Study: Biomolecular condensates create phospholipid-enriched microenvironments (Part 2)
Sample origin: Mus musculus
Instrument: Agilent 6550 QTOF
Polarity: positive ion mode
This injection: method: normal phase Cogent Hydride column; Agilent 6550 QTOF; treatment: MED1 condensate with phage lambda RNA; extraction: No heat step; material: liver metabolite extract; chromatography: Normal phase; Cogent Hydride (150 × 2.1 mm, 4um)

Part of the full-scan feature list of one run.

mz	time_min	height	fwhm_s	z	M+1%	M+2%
306.1	24.03	1.4e4	105	-	-	-
225.1	24.03	1.1e4	86	-	-	-
250.0	24.05	3.0e4	137	-	-	-
321.1	24.08	3.2e4	213	-	-	-
340.0	24.10	1.7e4	165	-	-	-
279.0	24.12	1.4e4	112	-	-	-
229.0	24.12	1.2e4	101	-	-	-
372.0	24.16	1.7e4	152	-	-	-
241.0	24.20	1.2e4	102	-	-	-
317.1	24.20	1.0e4	7	-	-	-
262.0	24.21	1.5e4	123	-	-	-
616.9	24.33	1.0e4	16	-	-	-
317.1	24.35	1.1e4	6	-	-	-
357.0	24.36	2.3e4	219	-	-	-
317.1	24.50	1.4e4	10	-	-	-
247.1	25.17	2.6e4	133	-	-	-
296.1	25.27	2.4e4	120	-	-	-
163.1	26.23	9.4e3	29	-	-	-
225.1	26.33	7.3e3	13	-	-	-
420.3	26.36	6.8e3	13	-	-	-
81.0	26.36	5.1e3	11	-	-	-
342.2	26.38	6.5e3	9	-	-	-
239.1	26.38	6.5e3	14	-	-	-
60.1	26.38	6.1e3	13	-	-	-
149.0	26.38	5.8e3	8	-	-	-
638.1	26.40	5.9e3	8	-	-	-
269.2	26.43	5.0e3	7	-	-	-
629.2	26.45	1.5e4	9	-	-	-
337.1	26.45	1.4e4	14	-	-	-
121.0	26.45	6.5e3	12	-	-	-
204.1	26.45	4.4e3	5	-	-	-
651.1	26.45	3.7e3	4	-	-	-
462.1	26.46	2.2e4	8	-	-	-
345.1	26.46	2.0e4	4	-	-	-
383.3	26.46	1.1e4	27	-	-	-
129.1	26.46	7.6e3	8	-	-	-
231.1	26.46	2.9e3	4	-	-	-
149.1	26.48	1.4e4	11	-	-	-
119.1	26.48	1.2e4	43	-	-	-
241.2	26.48	3.5e3	4	-	-	-
645.1	26.50	1.8e4	5	-	-	-
667.1	26.50	7.5e3	5	-	-	-
153.1	26.50	6.6e3	6	-	-	-
375.0	26.50	4.9e3	4	-	-	-
177.1	26.50	4.2e3	9	-	-	-
923.0	26.50	4.0e3	9	-	-	-
411.0	26.50	3.7e3	9	-	-	-
353.0	26.51	2.9e4	6	1	13	-
683.1	26.51	9.0e3	4	-	-	-
173.1	26.51	7.6e3	11	-	-	-
285.2	26.51	2.8e3	5	-	-	-
357.3	26.51	2.8e3	4	-	-	-
661.1	26.53	1.5e4	5	-	-	-
391.0	26.53	1.2e4	16	-	-	-
208.0	26.53	6.6e3	6	-	-	-
209.1	26.53	5.5e3	9	-	-	-
122.1	26.53	4.9e3	10	-	-	-
226.2	26.55	1.5e4	7	-	-	-
212.2	26.55	1.4e4	4	-	-	-
428.9	26.55	8.1e3	9	-	-	-
189.1	26.55	4.8e3	10	-	-	-
315.2	26.55	2.7e3	6	-	-	-
143.1	26.56	2.6e4	9	1	12	-
242.3	26.56	2.2e4	4	-	-	-
129.1	26.56	1.9e4	8	-	-	-
255.2	26.56	1.4e4	8	1	19	-
97.1	26.56	1.3e4	4	-	-	-
130.1	26.56	1.2e4	11	-	-	-
130.1	26.56	1.1e4	6	-	-	-
124.1	26.56	1.0e4	5	-	-	-
207.1	26.56	7.6e3	6	-	-	-
150.1	26.56	5.2e3	7	-	-	-
466.9	26.56	5.1e3	6	-	-	-
287.2	26.56	4.4e3	16	-	-	-
218.1	26.56	3.6e3	12	-	-	-
430.9	26.58	3.5e4	4	-	-	-
482.9	26.58	2.9e4	4	-	-	-
265.1	26.58	2.8e4	5	-	-	-
580.9	26.58	2.6e4	4	-	-	-
238.1	26.58	2.2e4	5	1	14	-
678.8	26.58	2.0e4	4	-	-	-
218.9	26.58	1.6e4	5	-	-	-
303.1	26.58	1.6e4	4	-	-	-
193.1	26.58	1.6e4	4	-	-	-
278.2	26.58	1.4e4	5	-	-	-
316.9	26.58	1.4e4	4	-	-	-
206.1	26.58	1.4e4	6	-	-	-
210.1	26.58	1.3e4	4	-	-	-
432.9	26.58	1.3e4	7	-	-	-
446.9	26.58	1.3e4	5	-	-	-
119.1	26.58	1.2e4	6	-	-	-
776.8	26.58	1.2e4	3	-	-	-
155.1	26.58	1.1e4	5	-	-	-
383.0	26.58	1.1e4	7	-	-	-
41.0	26.58	1.1e4	4	-	-	-
194.1	26.58	1.1e4	5	-	-	-
199.1	26.58	1.0e4	7	-	-	-
484.9	26.58	9.5e3	4	-	-	-
138.0	26.58	9.4e3	4	-	-	-
99.1	26.58	9.3e3	7	-	-	-
222.2	26.58	9.3e3	4	-	-	-
136.1	26.58	8.9e3	7	-	-	-
726.8	26.58	7.5e3	5	-	-	-
120.9	26.58	6.5e3	5	-	-	-
214.2	26.58	6.5e3	4	-	-	-
152.1	26.58	6.4e3	5	-	-	-
414.9	26.58	5.8e3	5	-	-	-
205.1	26.58	5.8e3	4	-	-	-
169.1	26.58	5.7e3	7	-	-	-
252.2	26.58	5.6e3	6	-	-	-
250.1	26.58	5.5e3	4	-	-	-
185.1	26.58	5.4e3	6	-	-	-
195.1	26.58	5.0e3	3	-	-	-
196.1	26.58	4.7e3	8	-	-	-
182.1	26.58	4.6e3	4	-	-	-
421.9	26.58	4.5e3	13	-	-	-
291.1	26.58	4.2e3	12	-	-	-
85.0	26.58	3.5e3	9	-	-	-
292.2	26.58	3.2e3	8	-	-	-
175.1	26.58	2.9e3	6	-	-	-
124.1	26.60	3.2e4	4	-	-	-
115.1	26.60	3.2e4	5	-	-	-
88.1	26.60	2.4e4	9	-	-	-
128.1	26.60	2.3e4	5	-	-	-
125.1	26.60	2.3e4	6	1	11	-
110.1	26.60	2.2e4	5	-	-	-
85.1	26.60	2.1e4	3	-	-	-
142.1	26.60	1.8e4	4	-	-	-
128.1	26.60	1.5e4	6	-	-	-
192.1	26.60	1.4e4	4	-	-	-
100.1	26.60	1.3e4	11	-	-	-
126.1	26.60	1.2e4	9	-	-	-
850.9	26.60	1.2e4	7	-	-	-
155.1	26.60	1.2e4	5	-	-	-
130.2	26.60	1.2e4	7	-	-	-
109.1	26.60	1.1e4	5	-	-	-
167.1	26.60	9.1e3	7	-	-	-
122.1	26.60	8.9e3	15	-	-	-
168.1	26.60	8.2e3	6	-	-	-
87.1	26.60	7.3e3	3	-	-	-
152.1	26.60	6.9e3	4	-	-	-
108.1	26.60	6.1e3	4	-	-	-
852.9	26.60	5.9e3	7	-	-	-
164.1	26.60	5.3e3	3	-	-	-
133.1	26.60	5.2e3	7	-	-	-
182.2	26.60	5.0e3	6	-	-	-
114.1	26.60	4.7e3	7	-	-	-
211.2	26.60	4.4e3	8	-	-	-
98.1	26.60	4.1e3	5	-	-	-
84.1	26.60	3.8e3	12	-	-	-
141.1	26.60	3.7e3	8	-	-	-
101.1	26.60	3.2e3	13	-	-	-
260.2	26.60	2.4e3	6	-	-	-
246.2	26.61	1.4e4	6	-	-	-
161.1	26.61	1.2e4	4	-	-	-
154.1	26.61	1.1e4	5	-	-	-
188.2	26.61	8.7e3	4	-	-	-
812.9	26.61	7.5e3	10	-	-	-
203.2	26.61	6.1e3	6	-	-	-
164.1	26.61	5.2e3	8	-	-	-
217.1	26.61	4.9e3	6	-	-	-
191.1	26.61	4.9e3	12	-	-	-
834.9	26.61	4.8e3	11	-	-	-
814.9	26.61	3.5e3	8	-	-	-
241.2	26.61	3.4e3	8	-	-	-
146.1	26.61	3.4e3	4	-	-	-
205.2	26.61	3.2e3	6	-	-	-
42.0	26.61	2.9e3	6	-	-	-
131.1	26.61	2.8e3	5	-	-	-
363.2	26.61	2.4e3	6	-	-	-
737.0	26.63	1.5e4	10	-	-	-
461.4	26.63	1.0e4	31	-	-	-
239.1	26.63	5.3e3	6	-	-	-
259.2	26.63	5.1e3	5	-	-	-
191.1	26.63	5.0e3	9	-	-	-
320.2	26.63	4.9e3	5	-	-	-
796.9	26.63	3.4e3	4	-	-	-
273.2	26.63	3.2e3	6	-	-	-
355.2	26.63	2.2e3	5	-	-	-
383.3	26.65	1.6e4	15	1	28	-
384.0	26.65	9.4e3	18	-	-	-
777.0	26.65	5.6e3	9	-	-	-
235.1	26.65	4.4e3	7	-	-	-
343.2	26.65	4.3e3	8	-	-	-
133.1	26.65	4.2e3	4	-	-	-
775.0	26.66	1.3e4	12	1	25	-
759.0	26.66	6.0e3	6	-	-	-
329.2	26.66	3.7e3	6	-	-	-
231.2	26.66	3.4e3	5	-	-	-
227.2	26.66	2.6e3	7	-	-	-
153.1	26.68	1.4e4	8	-	-	-
163.1	26.68	8.8e3	7	-	-	-
180.1	26.68	8.1e3	8	-	-	-
739.0	26.68	5.4e3	11	-	-	-
738.0	26.68	4.6e3	7	-	-	-
191.2	26.68	2.9e3	4	-	-	-
245.1	26.68	2.3e3	12	-	-	-
699.1	26.70	2.6e4	11	1	25	28
192.1	26.70	9.1e3	11	-	-	-
721.0	26.70	8.4e3	8	-	-	-
